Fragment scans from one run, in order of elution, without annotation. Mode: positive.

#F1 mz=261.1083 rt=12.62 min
idx	mass	RelativeIntensity
1	261.1110	100
2	216.9663	12
3	247.9236	8
4	84.9615	7
5	255.9043	6
6	237.9485	6
7	131.9685	6
8	211.9454	6
9	219.9287	6
10	139.0693	5
11	258.8716	4

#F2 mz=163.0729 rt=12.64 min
idx	mass	RelativeIntensity
1	163.0759	100
2	105.0331	43
3	148.0392	7
4	119.9745	7
5	144.0005	6
6	129.9703	6
7	139.0514	5
8	100.9924	5

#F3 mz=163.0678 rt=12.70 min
idx	mass	RelativeIntensity
1	105.0342	100
2	144.0101	13
3	105.0137	11
4	152.0569	11
5	116.9638	10
6	91.0506	8
7	137.9850	8

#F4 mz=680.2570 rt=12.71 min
idx	mass	RelativeIntensity
1	365.1343	100
2	337.1066	45
3	366.1408	36
4	338.1129	13
5	475.0479	4
6	348.1169	4
7	642.9781	4
8	367.1404	4
9	404.8102	4
10	599.1709	3
11	505.2833	3
12	530.5333	3
13	614.6250	3
14	330.7146	3

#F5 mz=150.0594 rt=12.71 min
idx	mass	RelativeIntensity
1	105.0335	100
2	150.0622	65
3	118.9187	9
4	137.0381	9
5	99.0038	8
6	122.0179	8
7	77.0442	8
8	123.0154	8
9	106.0389	6

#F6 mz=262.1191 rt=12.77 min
idx	mass	RelativeIntensity
1	223.9215	100
2	105.0308	81
3	219.9238	76
4	259.9576	70
5	212.9868	68
6	205.9424	59
7	195.0276	54
8	227.1609	54
9	228.8668	54

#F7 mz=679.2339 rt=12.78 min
idx	mass	RelativeIntensity
1	365.1365	100
2	337.1049	63
3	366.1379	46
4	338.1060	27
5	339.1050	8
6	367.1429	5
7	185.0331	4
8	643.2635	4
9	365.1939	4
10	495.9561	4
11	508.7980	4
12	340.1229	4
13	367.0938	4
14	354.9776	3

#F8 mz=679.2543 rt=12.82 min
idx	mass	RelativeIntensity
1	365.1349	100
2	337.1071	50
3	366.1413	16
4	338.1126	14
5	366.9028	5
6	580.8791	5
7	283.0398	4
8	574.5317	4
9	261.1148	4
10	528.3037	4
11	192.0706	3
12	234.0602	3
13	337.0568	3
14	404.9283	3

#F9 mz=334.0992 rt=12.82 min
idx	mass	RelativeIntensity
1	149.0596	100
2	150.0607	20
3	105.0329	5
4	330.8430	4
5	292.8468	3
6	233.0824	2
7	151.0665	2
8	232.8625	2
9	332.1183	2
10	151.0993	2

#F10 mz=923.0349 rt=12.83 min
idx	mass	RelativeIntensity
1	789.9921	100
2	677.9769	46
3	565.9592	33
4	321.9286	24
5	453.9506	23
6	790.9868	20
7	250.9117	20
8	245.9366	16
9	433.9402	16
10	678.9711	14
11	247.9320	14
12	185.9497	10
13	566.9620	10
14	454.9290	10

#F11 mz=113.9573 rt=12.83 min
idx	mass	RelativeIntensity
1	90.9460	100
2	108.9526	36
3	108.0098	20
4	86.8771	16
5	100.9415	15

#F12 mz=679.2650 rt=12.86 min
idx	mass	RelativeIntensity
1	365.1346	100
2	337.1045	60
3	366.1388	26
4	338.1088	15
5	536.0672	4
6	407.1415	3
7	563.9719	3
8	433.0460	3
9	339.0972	3
10	367.1507	3
11	616.9802	2
12	316.1325	2
13	343.1535	2
14	105.0330	2

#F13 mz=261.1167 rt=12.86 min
idx	mass	RelativeIntensity
1	125.0994	100
2	238.9355	92
3	172.9499	78
4	236.9525	57
5	213.9770	51

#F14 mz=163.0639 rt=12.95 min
idx	mass	RelativeIntensity
1	105.0324	100
2	105.0168	15
3	150.8119	13
4	149.0171	12
5	106.0392	9
6	135.0385	8
7	143.9617	8
8	137.0137	6

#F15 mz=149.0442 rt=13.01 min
idx	mass	RelativeIntensity
1	105.0329	100
2	125.0413	7
3	126.9236	7
4	105.0022	4
5	77.0385	4
6	106.0379	4

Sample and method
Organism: Homo sapiens
Instrument: maXis
Material: feces
Data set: Danone fermentation study
Tags: fecal, fermentation, fermented foods
MassIVE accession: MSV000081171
